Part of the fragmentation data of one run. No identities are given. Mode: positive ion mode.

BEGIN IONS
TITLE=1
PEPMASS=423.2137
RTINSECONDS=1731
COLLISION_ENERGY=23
423.214 100
316.826 11
119.946 11
346.286 11
180.109 11
114.915 11
END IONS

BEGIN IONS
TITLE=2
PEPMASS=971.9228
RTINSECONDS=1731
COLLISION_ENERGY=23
108.259 100
169.353 98
END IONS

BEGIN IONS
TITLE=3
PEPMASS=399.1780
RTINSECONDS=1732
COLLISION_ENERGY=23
399.178 100
211.797 3
123.149 3
88.978 3
74.056 3
349.984 2
308.926 2
312.159 2
339.944 2
187.142 2
352.261 2
365.122 2
111.048 2
END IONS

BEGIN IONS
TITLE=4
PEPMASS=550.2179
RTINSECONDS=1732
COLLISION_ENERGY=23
61.977 100
214.102 89
115.057 89
296.118 83
389.681 81
172.042 79
196.019 79
71.924 75
381.692 74
END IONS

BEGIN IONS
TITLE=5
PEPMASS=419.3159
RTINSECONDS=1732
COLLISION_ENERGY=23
227.807 100
56.333 97
400.445 89
282.903 89
84.587 82
84.626 82
107.706 79
134.330 78
153.478 78
150.707 77
71.758 77
231.419 76
109.826 73
END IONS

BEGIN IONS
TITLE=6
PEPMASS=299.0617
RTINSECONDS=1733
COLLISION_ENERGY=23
299.061 100
228.941 84
234.315 83
78.025 80
121.206 78
51.410 73
246.352 73
57.353 73
81.729 72
END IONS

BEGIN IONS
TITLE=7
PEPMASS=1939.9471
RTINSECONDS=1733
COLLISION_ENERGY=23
1702.827 100
447.054 95
750.357 87
169.818 84
177.678 79
300.206 79
169.106 76
165.490 75
END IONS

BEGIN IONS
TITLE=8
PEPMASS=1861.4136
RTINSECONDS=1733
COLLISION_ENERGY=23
202.089 100
490.308 61
228.940 58
569.137 54
1482.131 53
449.805 50
1423.315 49
771.991 49
END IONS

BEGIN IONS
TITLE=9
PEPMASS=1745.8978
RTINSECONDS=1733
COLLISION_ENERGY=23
344.186 100
675.127 99
376.405 94
283.764 89
359.623 87
END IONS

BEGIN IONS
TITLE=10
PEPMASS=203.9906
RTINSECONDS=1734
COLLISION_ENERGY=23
203.990 100
202.089 23
55.953 13
170.076 13
97.857 12
END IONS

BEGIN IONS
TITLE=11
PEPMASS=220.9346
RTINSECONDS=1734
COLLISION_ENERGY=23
90.977 100
51.968 15
60.998 14
END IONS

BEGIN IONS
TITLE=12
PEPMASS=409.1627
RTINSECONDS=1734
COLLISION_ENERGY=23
409.162 100
70.894 23
376.970 23
194.186 21
332.765 20
69.976 19
348.291 19
206.965 18
190.024 17
END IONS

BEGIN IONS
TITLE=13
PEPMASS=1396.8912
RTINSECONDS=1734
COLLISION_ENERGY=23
176.586 100
200.469 95
361.200 89
152.618 89
378.581 85
END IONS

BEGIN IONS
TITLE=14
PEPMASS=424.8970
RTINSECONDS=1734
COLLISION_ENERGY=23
60.939 100
83.016 87
247.861 82
55.018 82
290.679 81
55.908 79
140.048 79
143.866 77
122.994 75
55.041 73
97.893 71
END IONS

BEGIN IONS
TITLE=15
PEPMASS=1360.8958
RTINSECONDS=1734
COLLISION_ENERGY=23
202.089 100
698.957 70
1099.348 68
516.766 68
1051.712 67
857.903 63
909.443 60
END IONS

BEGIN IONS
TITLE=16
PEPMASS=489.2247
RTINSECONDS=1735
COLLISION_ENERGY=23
489.225 100
60.090 8
418.994 8
346.236 7
55.907 6
54.021 6
END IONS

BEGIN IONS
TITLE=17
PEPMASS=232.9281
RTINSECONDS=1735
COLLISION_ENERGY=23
83.070 100
147.126 96
51.997 94
149.925 90
206.904 90
168.024 81
END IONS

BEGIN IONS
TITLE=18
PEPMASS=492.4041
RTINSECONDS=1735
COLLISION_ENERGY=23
101.414 100
419.868 97
88.122 95
59.802 90
60.090 89
130.323 88
54.846 86
122.742 85
214.591 79
END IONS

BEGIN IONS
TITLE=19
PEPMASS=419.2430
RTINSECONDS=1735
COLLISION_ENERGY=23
88.978 100
350.894 87
129.093 83
331.126 81
417.359 77
267.314 77
END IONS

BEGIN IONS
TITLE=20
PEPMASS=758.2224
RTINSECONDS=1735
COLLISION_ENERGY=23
299.062 100
503.107 57
429.089 56
355.070 43
415.037 40
281.051 32
359.028 31
239.095 21
225.044 12
149.045 12
221.085 11
341.019 9
295.103 7
202.066 6
END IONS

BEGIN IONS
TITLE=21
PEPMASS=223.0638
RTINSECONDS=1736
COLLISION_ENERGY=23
223.064 100
157.392 23
177.496 20
111.542 18
58.191 18
198.010 18
100.259 18
220.492 18
95.820 18
59.161 18
62.729 18
118.557 17
156.441 17
176.035 17
END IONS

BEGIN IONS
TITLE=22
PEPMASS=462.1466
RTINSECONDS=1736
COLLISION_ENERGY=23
276.690 100
155.859 96
139.029 95
119.769 94
59.424 89
51.242 87
END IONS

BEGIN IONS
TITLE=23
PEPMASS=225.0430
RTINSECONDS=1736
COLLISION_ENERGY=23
225.043 100
67.011 56
67.058 48
207.212 47
134.854 45
END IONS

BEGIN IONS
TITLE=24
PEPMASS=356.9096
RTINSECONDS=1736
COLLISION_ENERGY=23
257.813 100
79.085 99
208.167 96
134.867 95
64.060 95
167.797 92
END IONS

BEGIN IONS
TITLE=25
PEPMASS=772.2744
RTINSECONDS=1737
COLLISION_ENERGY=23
604.056 100
145.834 97
265.285 96
659.589 94
632.478 88
END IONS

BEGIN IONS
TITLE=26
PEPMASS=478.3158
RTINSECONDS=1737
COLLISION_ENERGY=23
472.755 100
394.413 98
352.881 96
340.294 93
436.932 90
86.926 79
END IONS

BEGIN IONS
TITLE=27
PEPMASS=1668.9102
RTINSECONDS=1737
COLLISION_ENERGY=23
1083.441 100
1284.173 90
767.800 89
1337.663 88
168.529 87
675.274 83
344.003 83
172.571 81
426.084 80
1158.078 80
175.517 78
467.477 78
END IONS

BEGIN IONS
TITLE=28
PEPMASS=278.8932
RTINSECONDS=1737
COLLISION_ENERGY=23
274.734 100
71.966 98
56.937 89
END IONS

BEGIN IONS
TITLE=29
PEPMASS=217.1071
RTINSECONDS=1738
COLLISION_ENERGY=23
217.106 100
155.070 51
202.065 41
116.123 26
END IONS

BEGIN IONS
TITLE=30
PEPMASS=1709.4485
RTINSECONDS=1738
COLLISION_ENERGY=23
1253.569 100
1023.183 96
423.388 95
845.118 91
364.884 86
317.231 85
328.709 81
278.833 78
151.708 75
END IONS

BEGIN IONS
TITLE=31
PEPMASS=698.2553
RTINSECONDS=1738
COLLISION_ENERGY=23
295.103 100
239.095 63
369.124 53
221.085 44
588.675 31
616.873 30
398.882 29
105.112 28
END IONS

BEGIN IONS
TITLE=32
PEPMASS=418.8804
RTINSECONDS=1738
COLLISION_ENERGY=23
350.894 100
91.040 83
415.809 79
245.018 68
413.950 66
58.956 65
78.054 65
117.953 60
80.108 59
59.994 58
END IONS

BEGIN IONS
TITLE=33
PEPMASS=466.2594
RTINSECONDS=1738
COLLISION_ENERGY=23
406.973 100
148.139 100
349.671 98
436.893 76
END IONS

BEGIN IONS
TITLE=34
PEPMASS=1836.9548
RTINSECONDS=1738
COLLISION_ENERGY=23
471.419 100
1811.780 89
460.912 88
1166.552 81
529.365 81
192.056 77
272.632 74
196.875 72
END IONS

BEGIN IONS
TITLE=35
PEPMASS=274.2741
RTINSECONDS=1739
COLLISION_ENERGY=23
274.274 100
268.805 9
182.988 8
67.901 8
94.956 8
157.890 8
71.943 8
96.869 8
END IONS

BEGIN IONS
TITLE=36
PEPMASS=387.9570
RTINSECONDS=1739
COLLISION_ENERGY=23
213.068 100
184.910 99
364.821 95
98.037 88
323.146 85
249.261 85
END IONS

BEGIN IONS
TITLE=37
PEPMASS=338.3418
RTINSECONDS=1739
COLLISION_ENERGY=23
338.342 100
81.917 33
171.105 30
88.978 30
END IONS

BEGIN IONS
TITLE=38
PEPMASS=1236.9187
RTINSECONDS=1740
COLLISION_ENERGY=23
202.089 100
637.657 71
269.837 71
704.018 65
920.619 65
648.419 65
418.079 61
778.756 61
615.226 61
660.865 60
142.131 55
216.207 54
508.248 54
END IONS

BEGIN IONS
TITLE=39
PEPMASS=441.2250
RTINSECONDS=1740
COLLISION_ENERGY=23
441.224 100
236.773 5
267.034 4
332.210 4
75.086 4
69.044 4
281.979 4
284.276 4
END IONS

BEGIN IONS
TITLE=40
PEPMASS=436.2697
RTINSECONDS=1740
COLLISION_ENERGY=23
376.778 100
394.213 94
256.734 94
78.086 85
END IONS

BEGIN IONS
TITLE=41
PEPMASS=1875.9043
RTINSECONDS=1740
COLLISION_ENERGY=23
202.089 100
510.092 73
848.297 63
177.492 61
355.106 59
163.096 53
432.249 53
246.356 53
END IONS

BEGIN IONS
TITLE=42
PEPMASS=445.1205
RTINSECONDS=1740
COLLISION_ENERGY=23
359.028 100
429.093 49
265.965 40
370.417 39
55.047 38
64.981 38
242.754 34
END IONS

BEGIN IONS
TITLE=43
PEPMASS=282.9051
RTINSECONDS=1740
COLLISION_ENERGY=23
172.702 100
193.997 98
53.584 92
70.143 91
71.848 91
259.935 85
END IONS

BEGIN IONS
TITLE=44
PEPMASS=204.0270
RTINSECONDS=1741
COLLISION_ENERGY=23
204.027 100
119.071 14
105.095 13
184.213 12
58.013 12
END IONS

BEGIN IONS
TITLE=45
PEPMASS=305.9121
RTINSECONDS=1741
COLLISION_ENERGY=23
247.873 100
110.007 83
157.031 81
53.988 80
100.129 71
102.956 67
END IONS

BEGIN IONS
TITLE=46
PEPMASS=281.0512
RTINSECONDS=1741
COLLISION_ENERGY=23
281.051 100
182.208 39
263.229 38
188.184 38
END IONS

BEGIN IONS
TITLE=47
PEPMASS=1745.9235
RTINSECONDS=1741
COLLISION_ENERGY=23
1485.932 100
764.861 98
898.132 92
984.091 92
582.522 90
641.494 89
589.419 88
588.717 87
234.073 86
385.120 84
558.748 82
285.795 76
303.677 74
285.768 73
END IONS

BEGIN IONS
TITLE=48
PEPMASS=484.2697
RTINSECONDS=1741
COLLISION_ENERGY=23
202.089 100
123.068 78
410.401 63
87.085 54
END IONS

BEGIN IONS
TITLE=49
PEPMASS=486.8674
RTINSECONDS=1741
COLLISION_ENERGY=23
63.040 100
259.147 99
55.079 92
214.155 89
END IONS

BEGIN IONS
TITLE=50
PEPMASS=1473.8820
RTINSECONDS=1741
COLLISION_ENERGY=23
583.811 100
768.554 95
196.855 93
178.037 90
281.287 89
160.982 86
745.861 85
922.864 85
END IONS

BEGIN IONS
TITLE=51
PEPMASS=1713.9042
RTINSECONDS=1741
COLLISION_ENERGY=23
202.089 100
470.059 72
1470.262 63
233.956 60
154.802 56
280.729 52
END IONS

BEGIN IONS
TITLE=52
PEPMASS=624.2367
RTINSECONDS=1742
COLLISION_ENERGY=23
533.046 100
426.320 78
463.487 69
END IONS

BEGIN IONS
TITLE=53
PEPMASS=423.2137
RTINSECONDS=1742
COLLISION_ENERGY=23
423.214 100
274.837 13
346.119 12
420.401 12
377.091 11
END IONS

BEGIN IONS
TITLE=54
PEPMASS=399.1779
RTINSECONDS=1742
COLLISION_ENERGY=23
399.178 100
75.033 3
173.094 3
373.013 2
162.058 2
END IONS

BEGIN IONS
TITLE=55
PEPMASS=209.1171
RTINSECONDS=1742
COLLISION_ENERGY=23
209.117 100
135.080 69
END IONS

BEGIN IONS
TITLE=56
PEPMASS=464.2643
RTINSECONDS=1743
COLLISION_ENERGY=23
59.045 100
336.996 92
252.782 91
457.239 90
433.064 88
303.262 85
405.174 80
END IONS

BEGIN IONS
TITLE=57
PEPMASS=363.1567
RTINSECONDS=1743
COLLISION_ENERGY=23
363.157 100
130.919 28
233.055 28
123.790 27
74.484 25
61.795 25
79.171 24
59.833 22
END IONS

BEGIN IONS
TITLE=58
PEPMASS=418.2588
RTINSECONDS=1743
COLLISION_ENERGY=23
350.893 100
174.200 94
155.157 89
224.870 88
176.940 84
71.085 78
169.216 76
END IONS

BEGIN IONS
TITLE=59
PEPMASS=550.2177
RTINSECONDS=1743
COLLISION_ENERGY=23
194.789 100
141.956 94
289.834 90
143.966 87
298.869 86
418.098 84
361.039 83
END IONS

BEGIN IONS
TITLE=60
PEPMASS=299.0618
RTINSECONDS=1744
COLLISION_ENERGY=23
299.062 100
226.972 69
117.139 69
248.304 67
103.087 65
288.774 61
END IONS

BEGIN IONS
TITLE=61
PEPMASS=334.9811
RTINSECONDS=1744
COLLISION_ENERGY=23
205.023 100
73.983 60
144.185 56
283.200 54
278.105 54
201.774 54
98.981 52
END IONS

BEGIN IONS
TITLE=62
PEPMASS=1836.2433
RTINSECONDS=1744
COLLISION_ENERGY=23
1758.922 100
774.311 83
228.741 82
235.720 81
545.516 81
152.283 80
386.355 78
337.862 77
END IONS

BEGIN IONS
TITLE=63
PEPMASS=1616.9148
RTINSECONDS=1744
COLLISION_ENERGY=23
898.890 100
776.865 99
1509.113 96
483.077 91
333.619 81
565.382 79
END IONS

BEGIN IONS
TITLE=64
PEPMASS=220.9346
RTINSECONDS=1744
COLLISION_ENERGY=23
90.977 100
88.978 30
188.015 22
205.113 20
107.039 19
END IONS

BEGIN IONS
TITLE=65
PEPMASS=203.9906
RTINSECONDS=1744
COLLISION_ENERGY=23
203.990 100
80.020 12
END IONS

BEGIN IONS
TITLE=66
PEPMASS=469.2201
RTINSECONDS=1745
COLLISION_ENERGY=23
469.220 100
208.970 20
156.140 19
324.328 19
239.106 18
250.073 17
60.015 17
END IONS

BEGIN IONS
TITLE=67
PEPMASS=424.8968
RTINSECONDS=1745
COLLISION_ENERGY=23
294.321 100
287.900 100
93.938 97
341.263 95
315.043 88
72.972 84
361.110 81
65.908 80
97.861 77
END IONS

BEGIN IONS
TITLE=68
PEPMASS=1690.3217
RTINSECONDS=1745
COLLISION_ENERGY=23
985.184 100
430.009 99
861.339 96
479.281 96
311.402 95
563.673 95
834.021 91
538.697 89
END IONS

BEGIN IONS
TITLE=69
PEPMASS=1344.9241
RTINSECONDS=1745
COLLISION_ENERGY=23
578.795 100
1062.886 96
289.178 93
1094.290 91
855.132 90
141.158 86
753.290 86
285.827 82
END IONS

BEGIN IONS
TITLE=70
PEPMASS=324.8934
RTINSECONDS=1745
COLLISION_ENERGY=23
314.106 100
66.991 95
116.083 87
91.114 85
END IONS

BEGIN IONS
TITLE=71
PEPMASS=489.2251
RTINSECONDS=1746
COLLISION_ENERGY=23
489.226 100
418.996 10
61.953 9
395.211 8
148.034 8
470.453 8
52.012 8
85.076 8
82.028 8
307.151 7
END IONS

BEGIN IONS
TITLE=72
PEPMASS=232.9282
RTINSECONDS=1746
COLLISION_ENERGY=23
78.025 100
89.472 85
224.274 77
END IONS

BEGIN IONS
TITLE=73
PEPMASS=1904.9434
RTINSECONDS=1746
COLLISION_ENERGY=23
1228.922 100
1517.323 96
263.555 89
264.556 88
937.150 87
325.831 84
513.896 84
312.644 81
1235.713 81
END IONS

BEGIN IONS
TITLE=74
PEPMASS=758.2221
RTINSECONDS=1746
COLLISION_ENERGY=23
299.062 100
429.089 59
503.107 58
415.036 43
359.028 37
355.070 33
281.051 28
239.095 17
221.085 16
341.018 11
225.043 11
295.103 10
149.045 8
167.055 7
END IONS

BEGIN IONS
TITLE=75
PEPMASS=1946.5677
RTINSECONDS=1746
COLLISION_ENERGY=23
183.750 100
917.019 93
1776.072 88
180.340 87
320.445 86
505.864 84
229.520 83
193.491 82
181.447 77
343.387 77
283.474 75
END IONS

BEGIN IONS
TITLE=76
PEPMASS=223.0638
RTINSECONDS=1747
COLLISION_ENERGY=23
223.064 100
202.066 28
49.989 14
56.904 14
58.056 13
END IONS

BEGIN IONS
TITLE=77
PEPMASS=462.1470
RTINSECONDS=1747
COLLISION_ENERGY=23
124.105 100
368.294 94
319.844 90
381.035 88
333.334 87
58.993 84
85.882 82
END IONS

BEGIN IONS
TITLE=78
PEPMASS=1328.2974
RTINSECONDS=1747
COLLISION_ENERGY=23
1228.579 100
833.982 96
468.985 89
887.909 88
569.771 80
570.647 79
470.044 75
156.824 74
END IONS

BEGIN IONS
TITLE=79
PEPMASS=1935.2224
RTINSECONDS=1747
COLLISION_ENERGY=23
164.142 100
1415.195 88
803.588 81
197.357 81
206.304 79
468.409 78
END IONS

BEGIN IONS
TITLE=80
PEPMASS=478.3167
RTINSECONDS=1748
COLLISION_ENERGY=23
202.089 100
121.843 73
152.878 60
157.015 59
END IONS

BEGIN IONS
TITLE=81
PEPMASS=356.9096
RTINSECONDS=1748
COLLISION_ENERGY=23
287.007 100
331.022 58
129.171 54
269.791 48
221.126 47
102.027 46
275.800 42
END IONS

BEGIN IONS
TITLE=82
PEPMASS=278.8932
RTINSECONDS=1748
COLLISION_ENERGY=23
164.096 100
72.007 86
116.967 79
149.875 72
END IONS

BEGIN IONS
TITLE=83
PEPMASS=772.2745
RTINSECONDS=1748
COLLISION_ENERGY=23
583.240 100
124.036 89
231.045 86
281.031 86
227.288 84
83.050 84
229.161 83
371.019 79
END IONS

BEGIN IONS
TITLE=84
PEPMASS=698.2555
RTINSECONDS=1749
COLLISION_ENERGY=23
295.104 100
239.095 77
202.089 72
369.123 53
221.083 53
447.224 49
204.179 48
441.881 47
262.138 43
528.930 42
203.809 39
293.909 38
END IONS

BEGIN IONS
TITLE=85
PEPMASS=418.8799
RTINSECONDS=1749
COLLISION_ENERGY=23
77.552 100
75.468 97
84.023 93
282.904 92
69.441 90
236.836 86
179.371 85
130.270 80
END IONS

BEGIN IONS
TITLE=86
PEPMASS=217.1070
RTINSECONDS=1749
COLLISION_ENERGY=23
217.107 100
79.452 19
214.826 19
100.423 19
102.374 18
143.520 18
178.457 18
104.533 16
152.774 16
END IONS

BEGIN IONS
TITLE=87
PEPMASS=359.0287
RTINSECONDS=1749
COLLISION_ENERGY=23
233.009 100
73.914 92
357.186 90
296.833 88
178.133 87
53.009 78
END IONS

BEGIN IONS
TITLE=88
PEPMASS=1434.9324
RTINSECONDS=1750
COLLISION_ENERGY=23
806.307 100
1239.210 94
437.715 87
425.045 79
END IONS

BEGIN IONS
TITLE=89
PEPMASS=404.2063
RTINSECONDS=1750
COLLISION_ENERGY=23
84.905 100
248.904 98
306.789 97
57.998 95
END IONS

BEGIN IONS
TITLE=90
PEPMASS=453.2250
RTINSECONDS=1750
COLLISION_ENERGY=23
453.225 100
102.977 62
385.454 61
390.329 54
259.877 51
393.065 48
55.931 46
END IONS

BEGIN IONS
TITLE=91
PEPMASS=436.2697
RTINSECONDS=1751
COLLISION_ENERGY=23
142.047 100
186.803 97
88.978 93
65.083 87
66.991 87
END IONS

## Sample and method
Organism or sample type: Homo sapiens
Instrument: Thermo Orbitrap Exploris 240
Sample: material: cultured fibroblast cells; treatment: mock infection; strain: HFF-hTERT fibroblasts; time: 24 hours post infection; infection status: Uninfected
Dataset: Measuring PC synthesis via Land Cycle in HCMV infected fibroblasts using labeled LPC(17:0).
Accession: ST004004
